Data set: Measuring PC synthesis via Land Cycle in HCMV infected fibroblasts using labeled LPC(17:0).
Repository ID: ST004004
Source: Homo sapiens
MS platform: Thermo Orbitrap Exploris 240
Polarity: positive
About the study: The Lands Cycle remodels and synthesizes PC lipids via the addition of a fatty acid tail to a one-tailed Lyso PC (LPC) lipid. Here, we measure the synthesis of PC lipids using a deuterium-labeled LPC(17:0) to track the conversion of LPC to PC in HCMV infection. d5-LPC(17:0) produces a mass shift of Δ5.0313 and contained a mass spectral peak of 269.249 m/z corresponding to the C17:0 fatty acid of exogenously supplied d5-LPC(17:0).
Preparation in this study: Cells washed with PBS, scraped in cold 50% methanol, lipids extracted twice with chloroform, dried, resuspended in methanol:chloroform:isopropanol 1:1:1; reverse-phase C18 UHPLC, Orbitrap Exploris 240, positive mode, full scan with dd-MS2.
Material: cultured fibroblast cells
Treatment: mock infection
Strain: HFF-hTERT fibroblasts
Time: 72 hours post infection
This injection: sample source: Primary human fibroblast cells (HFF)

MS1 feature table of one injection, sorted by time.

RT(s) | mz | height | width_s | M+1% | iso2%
90 | 1056.8887 | 1.1e5 | 3 | - | -
90 | 370.7410 | 1.1e5 | 8 | - | -
90 | 950.8819 | 1.1e5 | 8 | 85 | -
90 | 753.4634 | 1.1e5 | 10 | - | -
90 | 747.7547 | 9.9e4 | 11 | - | -
90 | 1072.2358 | 9.8e4 | 6 | - | -
90 | 1271.3801 | 9.4e4 | 11 | - | -
90 | 773.5674 | 9.3e4 | 16 | - | -
90 | 1272.4155 | 9.2e4 | 8 | - | -
90 | 778.9666 | 8.8e4 | 11 | - | -
90 | 376.7322 | 8.7e4 | 13 | - | -
90 | 1277.3711 | 8.6e4 | 11 | - | -
90 | 314.7794 | 8.5e4 | 9 | - | -
90 | 748.7160 | 8.5e4 | 16 | - | -
90 | 813.4189 | 8.4e4 | 13 | - | -
90 | 943.9300 | 7.9e4 | 5 | - | -
90 | 1364.0261 | 7.6e4 | 25 | - | -
90 | 1058.3667 | 7.3e4 | 9 | 80 | 98
90 | 1264.4277 | 7.2e4 | 4 | - | -
90 | 1063.8418 | 6.8e4 | 5 | - | -
90 | 1068.7964 | 6.7e4 | 3 | - | -
90 | 948.8849 | 6.7e4 | 5 | - | -
90 | 947.9238 | 6.3e4 | 7 | - | -
90 | 1127.2375 | 6.2e4 | 4 | - | -
90 | 1029.3876 | 6.0e4 | 6 | - | -
90 | 776.0076 | 5.7e4 | 6 | - | -
90 | 944.4478 | 5.7e4 | 9 | - | -
90 | 1427.9717 | 5.4e4 | 6 | - | -
90 | 1298.2195 | 5.1e4 | 3 | - | -
90 | 223.0638 | 4.9e4 | 8 | - | -
90 | 1026.9088 | 4.8e4 | 5 | - | -
90 | 1296.2276 | 4.7e4 | 6 | - | -
90 | 440.7254 | 4.3e4 | 12 | - | -
90 | 764.6183 | 2.8e5 | 17 | - | -
90 | 1018.2709 | 1.9e5 | 21 | - | -
90 | 788.4335 | 1.7e5 | 24 | - | -
90 | 750.7130 | 1.7e5 | 12 | - | -
90 | 766.6152 | 1.5e5 | 16 | - | -
90 | 1280.3294 | 1.5e5 | 13 | - | -
90 | 1284.2478 | 1.3e5 | 11 | - | -
90 | 836.4070 | 1.2e5 | 16 | - | -
90 | 1287.2826 | 1.2e5 | 18 | - | -
90 | 783.4780 | 1.1e5 | 9 | - | -
90 | 753.6715 | 1.1e5 | 8 | - | -
90 | 894.3659 | 1.0e5 | 13 | - | -
90 | 418.2587 | 1.0e5 | 19 | - | -
90 | 810.4229 | 9.9e4 | 7 | - | -
90 | 695.5047 | 9.0e4 | 7 | - | -
90 | 756.7045 | 8.9e4 | 15 | - | -
90 | 777.9673 | 8.4e4 | 8 | - | -
90 | 494.6462 | 7.3e4 | 27 | - | -
90 | 436.6878 | 6.8e4 | 28 | - | -
90 | 942.9301 | 6.7e4 | 6 | - | -
90 | 1269.3831 | 6.5e4 | 13 | - | -
90 | 694.5062 | 6.1e4 | 14 | - | -
90 | 1026.4298 | 5.9e4 | 7 | - | -
90 | 221.1172 | 5.2e4 | 8 | - | -
90 | 257.2668 | 5.0e4 | 18 | - | -
90 | 953.8778 | 4.7e4 | 4 | - | -
90 | 1066.3186 | 4.5e4 | 3 | - | -
91 | 1312.0582 | 2.7e5 | 22 | - | -
91 | 755.6686 | 1.7e5 | 19 | - | -
91 | 1302.1478 | 1.7e5 | 18 | - | -
91 | 1076.2302 | 1.2e5 | 9 | - | -
91 | 944.9288 | 9.1e4 | 7 | 92 | -
91 | 751.4660 | 7.6e4 | 18 | - | -
91 | 1297.1190 | 6.3e4 | 14 | - | -
92 | 1296.1557 | 2.0e5 | 19 | - | -
92 | 771.5706 | 1.8e5 | 21 | - | -
92 | 752.7099 | 1.8e5 | 13 | - | -
92 | 951.3632 | 1.2e5 | 11 | - | -
92 | 665.5268 | 1.2e5 | 10 | - | -
92 | 725.4825 | 1.1e5 | 10 | - | -
92 | 1074.2331 | 1.1e5 | 19 | - | -
92 | 752.4645 | 1.1e5 | 8 | - | -
92 | 893.4042 | 6.9e4 | 8 | - | -
92 | 1030.3861 | 6.9e4 | 9 | 101 | -
92 | 1138.1826 | 6.8e4 | 10 | - | -
92 | 1287.2097 | 6.2e4 | 6 | - | -
92 | 779.4500 | 6.1e4 | 3 | - | -
92 | 954.3580 | 5.6e4 | 13 | - | -
92 | 466.2586 | 4.2e4 | 14 | - | -
92 | 1020.2681 | 1.4e5 | 16 | - | -
92 | 812.4205 | 1.1e5 | 12 | - | -
92 | 949.8831 | 8.7e4 | 13 | - | -
92 | 1136.1853 | 8.3e4 | 26 | - | -
92 | 943.4497 | 7.1e4 | 17 | - | -
92 | 774.0110 | 6.8e4 | 10 | - | -
92 | 941.4519 | 6.4e4 | 17 | - | -
92 | 1058.8874 | 6.4e4 | 6 | - | -
92 | 234.1335 | 5.4e4 | 10 | - | -
92 | 763.6570 | 4.8e4 | 11 | - | -
92 | 692.0289 | 4.4e4 | 4 | - | -
93 | 954.3216 | 2.6e5 | 18 | - | -
93 | 1300.1514 | 2.2e5 | 15 | - | -
93 | 1314.0554 | 1.8e5 | 20 | - | -
93 | 778.4823 | 1.0e5 | 9 | - | -
93 | 946.9256 | 8.4e4 | 6 | - | -
93 | 955.3572 | 8.1e4 | 14 | - | -
93 | 520.3325 | 6.9e4 | 15 | - | -
93 | 354.2258 | 6.7e4 | 21 | - | -
93 | 768.6120 | 6.6e4 | 10 | - | -
93 | 766.5407 | 6.1e4 | 22 | - | -
93 | 564.3587 | 5.3e4 | 9 | - | -
93 | 727.4795 | 4.8e4 | 12 | - | -
93 | 1248.1086 | 4.5e4 | 10 | - | -
94 | 1308.0637 | 3.9e5 | 21 | - | -
94 | 842.3979 | 3.0e5 | 19 | - | -
94 | 781.4809 | 2.7e5 | 19 | - | -
94 | 608.5665 | 2.4e5 | 28 | - | -
94 | 1291.2008 | 2.3e5 | 18 | - | -
94 | 1293.1980 | 2.2e5 | 16 | - | -
94 | 1283.2869 | 2.1e5 | 12 | - | -
94 | 1276.3352 | 1.6e5 | 13 | - | -
94 | 1012.2802 | 1.4e5 | 20 | - | -
94 | 1294.1591 | 1.3e5 | 20 | - | -
94 | 953.3603 | 1.3e5 | 16 | - | -
94 | 1279.2937 | 1.3e5 | 10 | - | -
94 | 1316.0515 | 9.9e4 | 14 | - | -
94 | 1268.4220 | 9.3e4 | 12 | - | -
94 | 776.4899 | 7.4e4 | 11 | - | -
94 | 1055.4106 | 7.2e4 | 9 | - | -
94 | 688.1994 | 6.1e4 | 5 | - | -
94 | 771.4963 | 6.0e4 | 15 | - | -
94 | 1250.1048 | 5.1e4 | 8 | - | -
94 | 1054.8900 | 4.4e4 | 4 | 103 | -
94 | 916.3304 | 4.4e4 | 6 | - | -
94 | 958.3151 | 4.1e5 | 20 | - | -
94 | 1310.0609 | 3.8e5 | 20 | - | -
94 | 1306.0669 | 3.3e5 | 23 | - | -
94 | 1305.1062 | 2.4e5 | 18 | - | -
94 | 1290.2411 | 2.0e5 | 16 | - | -
94 | 1307.1046 | 1.5e5 | 17 | - | -
94 | 1299.1135 | 1.2e5 | 14 | - | -
94 | 1282.3269 | 1.1e5 | 13 | - | -
94 | 964.3061 | 9.4e4 | 16 | - | -
94 | 1423.9822 | 8.2e4 | 14 | - | -
94 | 957.8354 | 7.8e4 | 8 | - | -
94 | 613.1822 | 7.7e4 | 17 | - | -
94 | 1270.4186 | 7.4e4 | 16 | - | -
94 | 1057.8873 | 7.3e4 | 8 | - | -
94 | 1266.4240 | 7.2e4 | 11 | - | -
94 | 1061.8437 | 6.9e4 | 11 | - | -
94 | 1065.3206 | 6.1e4 | 12 | - | -
94 | 667.5238 | 5.5e4 | 4 | - | -
95 | 604.5726 | 1.9e5 | 28 | - | -
95 | 1295.1961 | 1.8e5 | 18 | - | -
95 | 754.4615 | 1.2e5 | 9 | - | -
95 | 1022.2644 | 8.7e4 | 23 | - | -
95 | 952.3613 | 8.3e4 | 12 | - | -
95 | 1481.9399 | 7.0e4 | 17 | - | -
95 | 790.4740 | 6.6e4 | 6 | - | -
95 | 809.4250 | 6.5e4 | 14 | - | -
95 | 1292.1637 | 5.6e4 | 23 | - | -
95 | 404.2068 | 5.5e4 | 15 | - | -
95 | 794.4227 | 5.4e4 | 18 | - | -
95 | 432.2802 | 5.3e4 | 13 | - | -
95 | 950.3652 | 5.1e4 | 8 | - | -
95 | 1261.4662 | 4.1e4 | 4 | - | -
95 | 616.5984 | 4.1e4 | 13 | - | -
96 | 724.4836 | 2.7e5 | 13 | - | -
96 | 1303.1085 | 2.6e5 | 19 | - | -
96 | 353.2223 | 2.5e5 | 16 | - | -
96 | 896.3627 | 2.3e5 | 17 | - | -
96 | 1297.1943 | 1.7e5 | 19 | - | -
96 | 1368.0203 | 1.4e5 | 16 | - | -
96 | 811.4218 | 9.4e4 | 14 | - | -
96 | 414.0370 | 8.9e4 | 8 | - | -
96 | 1078.2268 | 7.3e4 | 12 | - | -
96 | 476.3063 | 6.8e4 | 10 | - | -
96 | 841.3999 | 6.2e4 | 11 | - | -
96 | 785.4739 | 5.5e4 | 10 | - | -
96 | 1659.8090 | 4.7e4 | 6 | - | -
96 | 720.4898 | 8.5e4 | 18 | - | -
96 | 382.9042 | 6.2e4 | 26 | - | -
96 | 1314.1222 | 5.1e4 | 4 | - | -
96 | 357.2828 | 4.7e4 | 4 | - | -
97 | 1304.1440 | 1.3e5 | 4 | - | -
97 | 1370.0148 | 1.3e5 | 4 | - | -
97 | 428.0526 | 9.1e4 | 21 | - | -
97 | 956.8364 | 5.6e4 | 11 | - | -
97 | 1066.7994 | 5.5e4 | 12 | - | -
97 | 1292.2375 | 1.4e5 | 17 | - | -
97 | 456.9772 | 1.0e5 | 25 | - | -
97 | 391.2843 | 8.9e4 | 9 | - | -
97 | 370.2953 | 7.9e4 | 13 | - | -
97 | 779.4500 | 6.6e4 | 4 | - | -
97 | 413.2663 | 6.2e4 | 7 | - | -
97 | 388.2542 | 5.9e4 | 14 | - | -
97 | 257.0995 | 5.6e4 | 18 | - | -
97 | 1272.4142 | 4.3e4 | 4 | - | -
97 | 1328.0313 | 4.2e4 | 6 | - | -
98 | 367.1322 | 3.0e5 | 21 | - | -
98 | 356.2795 | 1.9e5 | 20 | - | -
98 | 273.1672 | 1.5e5 | 12 | - | -
98 | 215.1254 | 1.5e5 | 7 | - | -
98 | 442.0682 | 1.1e5 | 18 | - | -
98 | 776.4516 | 9.0e4 | 13 | - | -
98 | 1289.2782 | 5.7e4 | 20 | - | -
98 | 460.0786 | 5.2e4 | 13 | - | -
